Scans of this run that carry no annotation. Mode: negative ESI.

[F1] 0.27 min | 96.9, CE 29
#m/z,RA
52.7,3
96.6,100

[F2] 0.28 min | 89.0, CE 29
#m/z,RA
88.0,12
88.9,100

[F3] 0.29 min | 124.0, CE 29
#m/z,RA
59.9,1
61.7,100
79.2,25
79.9,50
92.7,2
103.8,3
104.9,4
105.8,5
123.8,34

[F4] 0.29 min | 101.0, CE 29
#m/z,RA
72.9,1
81.8,2
100.7,100

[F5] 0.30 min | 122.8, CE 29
#m/z,RA
58.9,3
60.8,2
77.8,3
103.9,4
122.9,100

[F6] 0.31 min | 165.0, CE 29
#m/z,RA
59.8,3
60.7,7
73.2,5
73.9,10
74.8,10
84.7,3
86.8,3
88.8,3
90.0,1
92.8,5
99.9,3
101.7,100
102.9,21
103.9,5
104.7,4
105.8,6
106.9,3
119.6,4
120.8,25
121.9,4
122.8,2
127.8,2
129.0,1
132.1,3
133.0,13
134.0,4
135.9,21
137.0,48
138.1,2
144.7,3
146.0,11
146.9,11
148.9,65
149.9,6
164.8,22

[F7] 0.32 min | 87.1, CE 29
#m/z,RA
86.6,100

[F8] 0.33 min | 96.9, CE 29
#m/z,RA
52.7,3
79.0,1
96.7,100

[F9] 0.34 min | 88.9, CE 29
#m/z,RA
87.9,14
88.8,100

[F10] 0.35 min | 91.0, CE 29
#m/z,RA
72.9,1
90.8,100

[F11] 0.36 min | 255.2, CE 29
#m/z,RA
140.7,2
167.2,9
183.3,5
195.1,3
208.9,4
211.2,11
226.2,3
227.1,2
227.7,2
236.1,17
237.1,47
238.2,5
241.0,7
242.1,2
255.3,100

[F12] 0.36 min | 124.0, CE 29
#m/z,RA
61.8,100
76.2,2
79.1,15
79.8,63
91.8,2
92.9,2
103.7,4
104.9,9
105.9,2
123.8,31

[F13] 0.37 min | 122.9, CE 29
#m/z,RA
59.8,6
77.8,10
79.7,2
92.9,2
95.0,3
103.0,1
103.9,2
104.8,3
122.9,100

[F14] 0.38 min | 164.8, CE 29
#m/z,RA
58.7,2
59.8,7
60.8,4
72.8,4
73.8,25
74.8,21
75.7,5
83.8,2
85.0,2
88.9,2
91.9,5
92.8,11
100.2,2
101.9,91
102.9,13
106.0,3
114.8,5
116.9,4
117.9,10
119.0,8
119.9,12
120.9,45
121.9,4
129.8,3
131.9,5
132.9,27
133.9,4
134.8,2
135.8,16
136.8,100
145.4,5
146.1,3
146.9,14
148.7,73
149.9,4
165.0,32

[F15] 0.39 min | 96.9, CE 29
#m/z,RA
52.7,4
79.1,1
96.8,100

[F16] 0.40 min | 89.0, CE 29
#m/z,RA
87.9,9
88.9,100

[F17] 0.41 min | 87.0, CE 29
#m/z,RA
85.8,9
86.8,100

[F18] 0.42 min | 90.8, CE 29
#m/z,RA
70.9,1
88.9,1
90.7,100

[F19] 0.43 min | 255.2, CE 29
#m/z,RA
88.0,7
96.9,3
110.9,5
132.9,8
147.8,7
160.1,3
170.9,11
178.0,7
180.0,14
191.8,8
193.0,23
194.1,4
195.2,4
197.9,5
211.1,17
211.9,9
219.2,7
227.3,6
237.0,56
237.6,2
239.2,6
255.4,100

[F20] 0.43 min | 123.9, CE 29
#m/z,RA
59.8,2
61.7,100
79.6,74
90.9,3
91.6,1
92.9,1
103.7,3
104.9,13
105.9,1
123.8,31

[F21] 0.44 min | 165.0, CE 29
#m/z,RA
59.7,4
60.8,7
72.7,3
73.9,15
74.8,9
75.7,12
83.8,6
86.9,5
91.0,3
92.0,2
92.9,11
99.8,3
100.7,16
101.8,100
102.8,20
104.8,5
105.9,2
114.9,11
115.9,2
117.9,4
119.9,11
120.8,32
121.7,9
131.4,4
132.0,8
132.9,15
134.1,9
135.4,12
136.2,18
137.0,74
137.9,4
146.1,5
146.8,18
149.0,52
149.7,5
164.9,29

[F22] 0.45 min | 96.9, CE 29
#m/z,RA
52.7,2
96.7,100

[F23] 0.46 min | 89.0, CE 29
#m/z,RA
70.9,1
88.8,100

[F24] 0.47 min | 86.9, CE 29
#m/z,RA
85.9,11
86.8,100

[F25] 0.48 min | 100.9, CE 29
#m/z,RA
75.1,1
81.9,2
82.9,1
100.7,100

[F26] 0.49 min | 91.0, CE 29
#m/z,RA
88.9,1
90.8,100

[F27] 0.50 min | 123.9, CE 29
#m/z,RA
60.7,1
61.7,100
79.6,83
93.0,3
103.9,5
104.9,7
105.7,3
123.7,32

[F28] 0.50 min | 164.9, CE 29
#m/z,RA
59.9,8
60.9,5
61.9,5
72.8,5
73.8,16
74.8,18
75.9,12
83.5,6
84.9,5
86.2,6
87.0,4
89.8,2
90.8,5
92.8,4
100.9,22
101.8,100
102.9,27
103.9,4
104.9,3
106.0,3
116.1,3
117.8,6
118.8,6
119.8,5
120.9,29
131.9,11
132.9,15
133.9,2
136.2,27
136.9,77
145.1,3
146.0,6
146.9,13
148.9,77
149.9,3
165.0,38

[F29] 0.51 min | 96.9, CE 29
#m/z,RA
52.7,2
96.6,100

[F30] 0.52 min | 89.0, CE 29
#m/z,RA
87.9,9
88.8,100

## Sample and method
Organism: Nicotiana tabacum
Preparation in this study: Lyophilized leaf (6 mg) extracted in methanol with recovery standards on a MicroLab STAR system; split for LC and GC. LC-MS on Thermo LTQ in positive and negative ion modes.
Strain: White Burley
Method: LC-MS negative ion mode, Thermo LTQ
Material: leaf
Dataset: M-CMV infected Nicotiana tabacum
